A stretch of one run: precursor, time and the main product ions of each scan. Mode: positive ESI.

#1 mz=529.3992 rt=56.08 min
59.9731(9)|85.9970(8)|88.0470(9)|91.0370(4)|104.0000(68)|105.0560(15)|121.0371(9)|122.8380(5)|143.1471(9)|168.8540(8)|172.9671(5)|177.1250(4)|179.9711(5)|184.1281(100)|185.0780(23)|193.0950(6)|271.0050(7)|274.2450(9)|282.0331(4)|285.2810(12)|354.9810(10)|368.9820(5)|369.3430(51)|375.8200(5)|412.0430(8)|412.4380(4)|420.2870(4)|454.8730(7)|456.6700(6)|486.0170(5)|494.4580(5)|495.4560(6)|510.4530(16)|512.1430(9)|512.5350(20)|513.3560(20)

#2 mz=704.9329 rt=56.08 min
184.1020(100)|185.0471(16)|355.7101(4)|412.8571(7)|424.9160(5)|427.5130(6)|427.8981(12)|454.7391(12)|496.8730(24)|497.2520(5)|508.3190(5)|512.0591(10)|538.9131(17)|546.7281(5)|547.8850(5)|578.8561(6)|616.5250(8)|620.7421(28)|621.3311(10)|630.6530(6)|686.7150(6)

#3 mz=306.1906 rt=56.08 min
54.9300(13)|56.9080(12)|69.0451(10)|70.9500(8)|73.0690(21)|83.0910(11)|85.0070(5)|88.0700(9)|99.0230(100)|112.1380(6)|113.0750(11)|120.0030(5)|142.9991(5)|147.9811(4)|150.1730(6)|158.9541(5)|161.9890(9)|172.8890(4)|193.8901(6)|197.9680(6)|217.0540(6)|218.1510(5)|264.0950(16)|270.2341(5)|288.1380(5)|289.2440(6)

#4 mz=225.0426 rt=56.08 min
55.0331(100)|56.9780(4)|72.9321(19)|83.0451(50)|100.1361(8)|121.0190(4)|209.1590(5)

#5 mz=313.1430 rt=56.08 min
56.9830(40)|68.9790(13)|71.0610(36)|73.0000(6)|79.0621(7)|80.9660(31)|82.0100(7)|83.0530(10)|91.0640(48)|92.0740(34)|93.0500(15)|95.0740(10)|97.0591(30)|109.0980(5)|111.0210(20)|116.9760(10)|121.0721(48)|133.0860(8)|139.1830(94)|149.0670(43)|149.8790(15)|150.1960(6)|151.0451(14)|156.8170(7)|159.0371(10)|161.0331(5)|173.0580(12)|185.0800(33)|187.0740(8)|203.1360(100)|213.1680(6)|225.0051(16)|225.9740(14)|227.0030(22)|255.1140(10)|297.2390(8)

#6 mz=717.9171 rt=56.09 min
183.9891(85)|356.8630(20)|384.6680(28)|387.3181(41)|387.8320(68)|400.9111(48)|403.3951(20)|415.6631(21)|426.7211(22)|427.8380(20)|429.0440(49)|429.9750(34)|443.8310(51)|444.8000(52)|469.1810(24)|470.9800(22)|471.7650(41)|486.0771(18)|486.6631(26)|496.8310(36)|511.0010(43)|512.7560(67)|513.9590(100)|517.7120(37)|524.7200(19)|525.7891(35)|526.8540(27)|528.4230(20)|552.7810(27)|553.1100(27)|566.8110(27)|581.5820(25)|581.9580(40)|594.9790(25)|608.8741(42)|658.9521(29)

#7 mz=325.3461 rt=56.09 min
54.9721(30)|57.0720(100)|59.0380(19)|69.0190(56)|71.0480(51)|81.0540(15)|83.0870(65)|85.0180(37)|97.1291(40)|109.0511(23)|121.0390(20)|123.1001(21)|125.0320(10)|126.9300(10)|129.1050(6)|133.0741(13)|135.1190(7)|137.0391(10)|153.0270(16)|154.9010(7)|160.9230(9)|182.9721(9)|189.1711(10)|195.2430(11)|197.1591(11)|208.9950(10)|215.0811(13)|223.2170(14)|224.9840(6)|229.9611(7)|250.0531(11)|264.9550(8)|265.3220(17)|297.2271(17)|307.2300(12)|310.0261(7)

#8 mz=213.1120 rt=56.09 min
54.9990(59)|56.8910(100)|66.9630(21)|68.9780(69)|70.0040(10)|71.1000(12)|81.0670(32)|83.0091(15)|84.9891(11)|93.0030(15)|95.0200(25)|97.0450(25)|99.0431(26)|107.0300(18)|109.1191(23)|111.0790(19)|119.0561(11)|121.0590(18)|125.0551(20)|125.9710(11)|127.0300(21)|128.9710(14)|135.0811(13)|136.8910(12)|139.0760(26)|141.0251(33)|149.0821(11)|152.9471(18)|157.0000(52)|159.0181(12)|166.9810(17)|170.1360(11)|171.1170(30)|176.8780(9)|185.0431(25)|195.1620(24)

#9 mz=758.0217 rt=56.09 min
73.0700(7)|148.9780(12)|166.9940(12)|184.0941(100)|221.0560(12)|225.0720(9)|239.1060(14)|281.0310(11)|299.1210(63)|340.8240(6)|344.7170(4)|345.0860(4)|355.0240(27)|356.6900(9)|357.0390(5)|359.0171(30)|384.6910(12)|396.7941(5)|399.4500(4)|399.9531(5)|400.8150(9)|415.0480(18)|426.8401(13)|429.0970(17)|468.8101(8)|496.2420(4)|503.2320(6)|510.8860(15)|525.8660(5)|552.9160(24)|553.3090(5)|585.0411(5)

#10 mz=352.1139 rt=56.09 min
54.9151(8)|95.0030(5)|99.1011(100)|101.0380(6)|109.0401(4)|282.0600(6)

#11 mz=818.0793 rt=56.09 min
71.9290(17)|163.0400(19)|279.8191(20)|358.9180(65)|384.6781(17)|415.7400(20)|425.6760(16)|428.9090(23)|442.5420(23)|442.9300(26)|444.7580(28)|445.5181(25)|458.1950(21)|469.9091(51)|470.7440(22)|485.7711(17)|486.8380(36)|495.2440(24)|499.7541(16)|510.8051(19)|516.0750(16)|522.4060(24)|534.8801(17)|537.9290(22)|538.8010(23)|539.7751(19)|554.0040(18)|555.0710(100)|557.0901(25)|559.9250(17)|582.0190(17)|586.7220(33)|615.8450(21)|672.1300(21)|741.7180(25)|760.0910(21)

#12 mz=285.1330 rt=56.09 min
42.9710(9)|55.0200(31)|56.9781(78)|62.9330(33)|67.0801(14)|69.0581(27)|71.0260(27)|81.0060(15)|85.0271(30)|88.0790(51)|89.0820(13)|97.1300(20)|99.0510(79)|105.0260(12)|109.1390(25)|120.9430(10)|124.9940(27)|140.9691(10)|142.0410(49)|143.1420(56)|144.0880(44)|147.0110(9)|159.0590(19)|160.8770(27)|163.1620(9)|172.9840(15)|196.9480(10)|222.9661(14)|224.9940(20)|239.1081(24)|243.0700(36)|257.0090(10)|267.0970(26)|268.7780(100)|269.1690(46)|270.9060(43)

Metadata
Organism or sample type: Homo sapiens
Instrument: Orbitrap Eclipse
Sample: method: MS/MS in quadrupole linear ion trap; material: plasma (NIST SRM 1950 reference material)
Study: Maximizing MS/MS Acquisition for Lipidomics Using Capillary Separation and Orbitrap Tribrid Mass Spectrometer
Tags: lipidomics, nanoLC, tribrid instrument
